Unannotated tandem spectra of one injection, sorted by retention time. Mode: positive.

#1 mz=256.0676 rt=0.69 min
main peaks: 88.039, 91.021, 167.086, 178.053. other peaks: 73.011, 76.040, 97.029, 124.039, 133.959, 166.048, 177.949, 215.016.

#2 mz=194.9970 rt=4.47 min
main peaks: 113.042, 145.014. other peaks: 58.996, 69.070, 81.070, 99.026, 101.042, 111.027, 112.034, 114.050, 115.058, 130.045, 133.014, 194.997.

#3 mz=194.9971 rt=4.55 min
main peaks: 113.042, 114.050, 145.014. other peaks: 58.996, 69.070, 97.065, 99.026, 101.042, 111.026, 112.034, 115.058, 130.045, 133.014, 194.997.

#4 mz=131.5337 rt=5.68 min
main peaks: 88.004, 97.010, 115.964. other peaks: 57.034, 69.070, 78.999, 79.018, 87.004, 89.006, 97.065, 111.020, 113.042, 113.964, 116.972.

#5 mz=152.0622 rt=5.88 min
main peaks: 152.062. other peaks: 78.999, 88.004, 97.010, 100.014, 111.020, 115.964, 116.972, 133.975, 138.980.

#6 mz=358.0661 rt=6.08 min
main peaks: 145.032, 162.059. other peaks: 58.066, 69.070, 73.011, 104.983, 106.999, 116.053, 142.999, 144.002, 147.030, 194.031, 202.091, 268.050.

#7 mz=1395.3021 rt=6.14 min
main peaks: 303.050, 304.054. other peaks: 305.056, 465.104, 466.107, 467.107.

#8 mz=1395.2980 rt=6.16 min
main peaks: 303.050, 304.054. other peaks: 85.029, 305.056, 465.103, 466.106, 467.110.

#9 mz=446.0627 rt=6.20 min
main peaks: 104.983, 113.042, 145.032, 162.059, 194.997, 235.028, 356.048. other peaks: 58.066, 112.034, 116.053, 129.037, 142.999, 161.009, 194.031.

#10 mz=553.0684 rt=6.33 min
main peaks: 269.064, 375.055, 463.053. other peaks: 151.039, 179.032, 187.060, 213.038, 216.979, 229.032, 302.044, 303.052, 354.152, 464.064, 471.248.

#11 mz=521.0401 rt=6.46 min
main peaks: 137.024, 216.978, 343.029, 431.027. other peaks: 148.086, 151.020, 185.007, 229.169, 237.038, 270.018, 353.926, 359.078, 432.036, 521.038.

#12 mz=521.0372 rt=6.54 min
main peaks: 237.037, 343.029, 431.027. other peaks: 104.983, 113.042, 118.999, 120.994, 153.034, 185.007, 216.980, 270.017, 271.024, 432.035, 521.040.

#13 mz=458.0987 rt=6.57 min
main peaks: 113.042, 158.994, 163.025, 323.027. other peaks: 111.027, 129.037, 142.999, 144.006, 145.014, 161.009, 174.971, 192.982, 235.028, 413.041.

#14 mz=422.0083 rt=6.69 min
main peaks: 104.983, 145.032, 162.059, 194.031. other peaks: 58.066, 73.011, 113.042, 116.053, 136.955, 147.030, 160.043, 179.002, 210.974, 226.003.

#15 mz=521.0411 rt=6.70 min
main peaks: 104.983, 185.007, 216.979, 343.029, 431.025. other peaks: 147.030, 153.035, 237.038, 270.018, 339.251, 354.941, 359.080, 432.035, 521.045.

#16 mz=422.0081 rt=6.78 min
main peaks: 104.983, 145.032, 162.059, 194.031. other peaks: 58.066, 73.011, 113.042, 116.053, 120.012, 136.955, 147.030, 160.043, 179.001, 226.003.

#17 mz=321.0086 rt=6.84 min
main peaks: 111.995, 185.007. other peaks: 59.009, 73.011, 113.042, 117.063, 152.027, 158.992, 169.029, 230.995, 232.003, 253.108, 321.009.

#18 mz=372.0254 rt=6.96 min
main peaks: 74.097, 104.983, 113.042, 145.032, 162.059. other peaks: 58.066, 99.026, 114.050, 115.058, 116.053, 122.027, 153.999, 176.986, 194.031.

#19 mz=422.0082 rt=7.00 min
main peaks: 104.983, 145.032, 162.059. other peaks: 58.066, 73.011, 113.042, 115.058, 116.053, 136.955, 147.030, 160.043, 179.002, 194.031, 226.003.

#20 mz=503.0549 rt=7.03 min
main peaks: 113.042. other peaks: 69.070, 97.065, 101.042, 111.026, 112.034, 129.037, 131.053, 142.999, 145.014, 158.993, 161.009, 163.025, 323.028.

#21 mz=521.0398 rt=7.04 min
main peaks: 216.979, 343.028, 431.028. other peaks: 113.042, 152.026, 185.007, 237.038, 270.018, 303.051, 359.077, 432.035, 445.318, 521.037.

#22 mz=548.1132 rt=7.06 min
main peaks: 113.042. other peaks: 69.070, 101.042, 111.026, 129.037, 131.053, 142.999, 145.014, 158.994, 161.010, 163.025, 174.971, 323.027, 413.040.

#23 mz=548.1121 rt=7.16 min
main peaks: 113.042, 163.025, 323.026. other peaks: 69.070, 101.042, 111.026, 112.034, 129.037, 142.999, 145.014, 158.994, 161.009, 235.029, 413.041.

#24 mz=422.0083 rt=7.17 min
main peaks: 104.983, 145.032, 162.059, 194.031. other peaks: 58.066, 73.011, 116.053, 136.955, 147.030, 160.043, 179.002, 192.015, 210.974, 226.003.

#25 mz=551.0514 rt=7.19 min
main peaks: 153.018, 259.042, 260.051. other peaks: 113.042, 115.058, 231.048, 263.021, 301.035, 305.012, 307.010, 317.012, 368.035, 395.058, 411.053.

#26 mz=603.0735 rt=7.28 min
main peaks: 153.018, 303.050. other peaks: 69.070, 101.042, 113.042, 129.037, 131.033, 137.024, 273.039, 302.042, 313.035, 423.072, 451.066, 603.077.

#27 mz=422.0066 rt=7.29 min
main peaks: 104.983, 145.032, 162.059, 194.031. other peaks: 58.066, 73.011, 116.053, 136.955, 147.030, 160.043, 179.002, 192.015, 226.003, 300.022.

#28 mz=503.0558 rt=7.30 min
main peaks: 113.042. other peaks: 101.042, 111.027, 112.035, 129.037, 130.999, 142.999, 145.014, 158.994, 161.009, 163.025, 235.029, 323.026, 413.043.

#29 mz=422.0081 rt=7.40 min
main peaks: 104.983, 145.032, 147.030, 162.059, 194.031. other peaks: 58.066, 73.011, 113.042, 116.053, 136.955, 160.043, 179.002, 226.003, 268.050.

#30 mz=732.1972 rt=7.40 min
main peaks: 178.086, 315.050. other peaks: 126.913, 166.087, 249.772, 477.103, 561.330, 693.506.

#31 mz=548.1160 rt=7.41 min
main peaks: 113.042, 158.994, 323.027. other peaks: 111.026, 129.037, 142.999, 145.015, 153.055, 161.009, 162.059, 163.025, 215.055, 305.016, 413.041.

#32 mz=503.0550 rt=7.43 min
main peaks: 113.042, 323.027. other peaks: 111.026, 129.037, 130.999, 142.998, 145.014, 158.994, 161.009, 163.025, 192.982, 235.028, 305.017, 413.041.

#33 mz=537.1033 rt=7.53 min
main peaks: 343.082, 375.054. other peaks: 113.041, 290.341, 305.013, 333.007, 375.102, 505.138.

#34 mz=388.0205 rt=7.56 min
main peaks: 69.070, 129.037, 161.009, 162.059. other peaks: 58.066, 58.996, 101.042, 104.983, 116.053, 122.027, 145.032, 162.971, 190.965, 267.001.

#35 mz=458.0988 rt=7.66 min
main peaks: 128.029, 192.981. other peaks: 99.026, 111.026, 112.034, 113.042, 129.037, 130.998, 158.993, 161.009, 175.979, 245.048, 282.996, 285.079.

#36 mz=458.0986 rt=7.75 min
main peaks: 128.029, 192.981. other peaks: 99.027, 111.026, 112.034, 113.042, 127.022, 130.998, 142.999, 158.994, 174.971, 175.978, 282.995, 305.016.

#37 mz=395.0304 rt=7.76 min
main peaks: 113.042, 128.029, 192.981. other peaks: 65.039, 99.026, 111.026, 112.034, 126.014, 129.037, 130.998, 142.999, 158.994, 174.971, 175.979.

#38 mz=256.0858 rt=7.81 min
main peaks: 73.011, 104.983, 137.009, 147.030, 167.086. other peaks: 58.996, 61.011, 71.052, 83.086, 87.026, 101.042, 113.042, 145.032, 181.218.

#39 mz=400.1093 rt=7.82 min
main peaks: 111.026, 174.971, 192.981. other peaks: 74.097, 112.035, 113.043, 127.022, 128.029, 129.037, 142.999, 144.007, 158.993, 282.996, 323.026.

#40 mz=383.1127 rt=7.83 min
main peaks: 180.039, 253.050, 292.091. other peaks: 100.076, 113.042, 115.087, 116.095, 136.955, 147.059, 148.067, 179.031, 227.140, 228.147, 365.102.

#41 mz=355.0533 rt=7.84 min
main peaks: 111.026, 174.971. other peaks: 73.065, 99.026, 112.034, 128.029, 129.037, 130.998, 142.999, 144.006, 145.014, 158.994, 175.979, 192.981.

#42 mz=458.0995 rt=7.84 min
main peaks: 128.029, 192.981, 282.995. other peaks: 99.026, 111.027, 112.034, 113.042, 129.037, 130.999, 142.999, 158.993, 161.010, 175.979, 245.048.

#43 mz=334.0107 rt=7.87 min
main peaks: 117.073, 162.059. other peaks: 58.066, 73.011, 75.027, 104.983, 115.058, 116.053, 136.955, 138.971, 145.032.

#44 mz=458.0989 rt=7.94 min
main peaks: 192.981, 282.995. other peaks: 99.026, 112.034, 113.042, 127.022, 128.029, 129.037, 130.999, 131.050, 142.998, 158.994, 174.971, 175.979.

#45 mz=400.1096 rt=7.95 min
main peaks: 74.097, 111.026, 174.971, 192.981. other peaks: 112.035, 113.042, 128.029, 130.999, 142.999, 144.006, 145.015, 175.979, 282.996, 323.028.

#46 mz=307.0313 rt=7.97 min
main peaks: 112.034, 113.042, 194.997. other peaks: 58.995, 79.054, 101.042, 111.026, 129.037, 130.045, 142.999, 145.014.

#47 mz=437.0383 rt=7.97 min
main peaks: 153.035, 185.007, 216.979, 259.026, 306.993, 347.022. other peaks: 77.001, 111.995, 113.042, 169.030, 217.987, 348.032, 361.205, 437.039.

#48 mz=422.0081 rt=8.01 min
main peaks: 104.983, 145.032, 162.059, 194.031. other peaks: 58.066, 136.955, 147.030, 160.043, 179.002, 192.015, 210.974, 226.003, 257.975, 269.174.

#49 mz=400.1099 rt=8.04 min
main peaks: 74.097, 111.026, 174.971, 192.981, 282.995. other peaks: 112.034, 113.042, 114.046, 128.029, 144.006, 145.014, 158.994, 175.978, 323.027.

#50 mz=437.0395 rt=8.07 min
main peaks: 153.035, 185.007, 216.979, 259.026, 306.993, 437.036. other peaks: 111.995, 113.043, 131.053, 144.975, 169.030, 217.987, 347.025, 348.033.

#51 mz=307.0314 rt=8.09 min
main peaks: 112.034, 113.042, 194.997. other peaks: 99.026, 101.042, 111.026, 114.050, 129.037, 130.045, 142.999, 144.007, 145.014, 307.031.

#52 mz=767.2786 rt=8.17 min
main peaks: 153.035, 185.007, 216.979, 259.026, 306.993, 347.024, 348.032, 437.038. other peaks: 111.996, 144.976, 169.030, 217.987, 241.033, 353.231.

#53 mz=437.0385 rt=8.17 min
main peaks: 153.035, 185.007, 216.979, 259.026, 306.993, 347.025. other peaks: 111.995, 125.004, 144.976, 169.029, 186.015, 217.987, 348.032, 437.038.

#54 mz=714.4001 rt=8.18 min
main peaks: 267.068, 285.078, 349.147, 367.157, 385.167. other peaks: 245.047, 257.084, 266.060, 271.063, 284.070, 332.143, 348.140, 366.150, 384.170.

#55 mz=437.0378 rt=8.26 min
main peaks: 153.035, 185.007, 216.979, 259.026, 306.993, 347.024. other peaks: 111.996, 144.975, 169.030, 217.987, 234.990, 241.034, 348.032, 437.039.

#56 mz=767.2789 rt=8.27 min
main peaks: 185.007, 216.979, 259.026, 306.993, 347.025, 437.038. other peaks: 111.996, 144.976, 153.034, 186.015, 217.986, 259.054, 348.032, 353.230.

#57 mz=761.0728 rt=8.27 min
main peaks: 153.035, 185.007, 216.979, 259.026, 347.025, 437.038. other peaks: 111.996, 113.042, 169.030, 217.987, 241.032, 257.011, 306.993, 348.033.

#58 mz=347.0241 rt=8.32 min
main peaks: 185.007. other peaks: 81.070, 95.086, 111.995, 121.101, 135.117, 167.107, 169.030, 181.123, 216.979, 257.010, 275.201, 293.212, 347.024.

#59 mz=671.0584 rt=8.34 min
main peaks: 185.007, 347.024. other peaks: 111.995, 152.027, 169.029, 203.017, 216.978, 257.010, 258.018.

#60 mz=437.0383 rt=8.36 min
main peaks: 153.035, 185.007, 216.979, 259.026, 306.993, 347.024. other peaks: 111.995, 113.042, 144.976, 169.029, 186.015, 217.986, 348.033, 437.038.

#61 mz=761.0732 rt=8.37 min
main peaks: 153.035, 185.007, 216.979, 259.026, 306.993, 347.025, 348.032, 437.038. other peaks: 111.995, 113.042, 144.976, 169.030, 217.987, 257.010.

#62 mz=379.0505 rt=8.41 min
main peaks: 111.996, 185.007, 201.038, 216.979, 306.993, 379.050. other peaks: 113.042, 153.035, 161.009, 169.030, 217.987, 223.108, 289.037, 290.044.

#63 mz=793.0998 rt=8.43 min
main peaks: 153.035, 185.006, 216.979, 259.026, 306.992, 347.024, 348.033, 379.050, 437.039. other peaks: 111.996, 169.030, 201.038, 217.987, 319.045.

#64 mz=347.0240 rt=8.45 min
main peaks: 185.007. other peaks: 111.995, 113.042, 153.035, 216.979, 257.010, 347.024.

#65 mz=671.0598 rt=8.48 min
main peaks: 185.007, 347.024. other peaks: 111.995, 152.027, 169.030, 203.017, 257.010, 258.017.

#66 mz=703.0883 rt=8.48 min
main peaks: 185.007, 306.993, 347.024, 379.051. other peaks: 111.995, 152.027, 153.035, 169.030, 201.038, 216.979, 217.987, 257.010, 289.037, 290.044.

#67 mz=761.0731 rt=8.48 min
main peaks: 185.007, 216.979, 259.025, 347.024, 348.031, 437.039. other peaks: 111.996, 113.042, 144.976, 153.034, 182.778, 257.010, 260.034, 306.993.

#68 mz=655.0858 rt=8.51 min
main peaks: 169.033, 187.043, 331.050. other peaks: 56.999, 96.022, 113.042, 119.050, 137.061, 145.014, 241.036, 242.045, 258.039, 259.047, 349.060.

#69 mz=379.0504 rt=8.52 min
main peaks: 111.995, 185.007, 201.038, 216.979, 306.993, 379.050. other peaks: 113.042, 144.976, 153.035, 169.029, 217.987, 241.033, 289.037, 290.044.

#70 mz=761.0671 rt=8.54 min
main peaks: 185.007, 216.979, 259.026, 347.024, 437.038. other peaks: 111.995, 129.036, 153.035, 169.029, 216.959, 217.987, 257.010, 306.993, 348.032.

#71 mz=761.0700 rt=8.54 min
main peaks: 185.007, 216.979, 259.026, 347.024, 437.039. other peaks: 111.995, 113.042, 152.027, 153.035, 217.987, 257.010, 306.994, 348.032, 368.905.

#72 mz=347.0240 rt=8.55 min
main peaks: 185.007, 257.010. other peaks: 72.972, 111.995, 113.042, 151.019, 152.027, 153.035, 203.017, 347.025.

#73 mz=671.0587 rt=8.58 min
main peaks: 185.007, 257.010, 347.024. other peaks: 111.995, 151.020, 152.027, 169.029, 216.979, 258.018, 449.757.

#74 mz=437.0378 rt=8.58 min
main peaks: 185.007, 216.979, 259.026, 347.024. other peaks: 111.996, 152.028, 153.035, 169.030, 186.014, 217.987, 306.993, 348.032, 437.039.

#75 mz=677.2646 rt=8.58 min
main peaks: 185.007, 257.010, 347.025, 353.230. other peaks: 111.995, 151.019, 152.027, 258.019.

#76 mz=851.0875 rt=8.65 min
main peaks: 185.007, 216.979, 259.026, 347.024, 437.038. other peaks: 111.996, 153.035, 169.030, 186.014, 217.987, 234.989, 306.993, 348.032, 562.154.

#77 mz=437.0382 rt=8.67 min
main peaks: 185.007, 216.979, 259.026, 347.024. other peaks: 111.995, 153.035, 169.030, 217.987, 306.993, 348.033, 437.038.

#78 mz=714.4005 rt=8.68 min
main peaks: 266.060, 267.068, 284.071, 385.168. other peaks: 55.935, 254.060, 257.084, 271.063, 285.079, 332.143, 349.147, 366.150, 367.157, 384.161.

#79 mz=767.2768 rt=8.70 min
main peaks: 216.979, 259.026, 347.024, 437.038. other peaks: 111.995, 153.035, 185.007, 218.974, 261.022, 306.994, 348.031, 349.020, 353.230, 439.035.

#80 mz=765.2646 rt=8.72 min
main peaks: 185.007, 216.979, 259.026, 347.024, 437.038. other peaks: 111.995, 153.035, 169.030, 186.014, 217.985, 218.975, 306.992, 348.031, 349.016.

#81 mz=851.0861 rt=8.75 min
main peaks: 216.979, 259.026, 347.024, 437.038. other peaks: 111.995, 113.043, 153.035, 185.007, 217.000, 303.052, 306.994, 348.034, 396.962, 521.858.

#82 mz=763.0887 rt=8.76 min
main peaks: 185.007, 216.979, 259.026, 347.024, 349.040, 437.039. other peaks: 111.995, 153.035, 169.030, 217.986, 260.034, 306.995, 348.033, 436.980.

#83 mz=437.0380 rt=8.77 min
main peaks: 185.007, 216.979, 259.026, 347.025. other peaks: 111.995, 113.042, 152.027, 153.034, 186.015, 217.987, 306.992, 347.067, 348.031, 437.038.

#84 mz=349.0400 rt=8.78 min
main peaks: 111.996, 185.007, 349.040. other peaks: 113.003, 128.980, 144.975, 152.028, 153.035, 169.030, 187.022, 218.995, 259.026, 260.034, 275.020.

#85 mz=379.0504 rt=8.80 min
main peaks: 185.007, 201.038, 216.979, 289.036, 306.993. other peaks: 111.026, 111.996, 144.976, 153.035, 169.030, 192.981, 217.987, 290.045, 379.050.

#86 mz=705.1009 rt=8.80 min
main peaks: 185.007, 216.979, 289.036, 306.993, 349.040, 379.050. other peaks: 111.996, 144.975, 153.035, 169.029, 201.038, 217.987, 260.035, 290.045.

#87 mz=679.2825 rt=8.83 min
main peaks: 259.026, 349.040, 353.230. other peaks: 111.996, 144.975, 153.035, 185.006, 261.021, 351.215.

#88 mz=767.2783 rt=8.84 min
main peaks: 185.007, 216.979, 259.026, 347.024, 353.230, 437.039. other peaks: 153.034, 188.161, 218.975, 242.106, 306.993, 348.035, 349.023, 599.121.

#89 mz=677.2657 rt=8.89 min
main peaks: 185.007, 347.025, 353.230. other peaks: 56.951, 128.048, 187.003, 257.010, 422.446, 475.828, 479.748, 507.082, 509.657.

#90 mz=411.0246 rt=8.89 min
main peaks: 128.029, 192.981. other peaks: 69.070, 99.026, 111.027, 113.042, 126.014, 127.021, 129.037, 130.998, 144.006, 158.994, 176.986, 321.011.

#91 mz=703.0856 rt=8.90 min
main peaks: 185.007, 201.038, 216.979, 289.037, 306.993, 347.025, 379.051. other peaks: 111.995, 153.035, 169.029, 217.986, 257.011, 290.044, 379.002.

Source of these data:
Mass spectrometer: Q Exactive
Method: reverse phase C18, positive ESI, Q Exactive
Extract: methanol-water 4:1
Material: Onions
Dataset: Burger ingredients common human diet
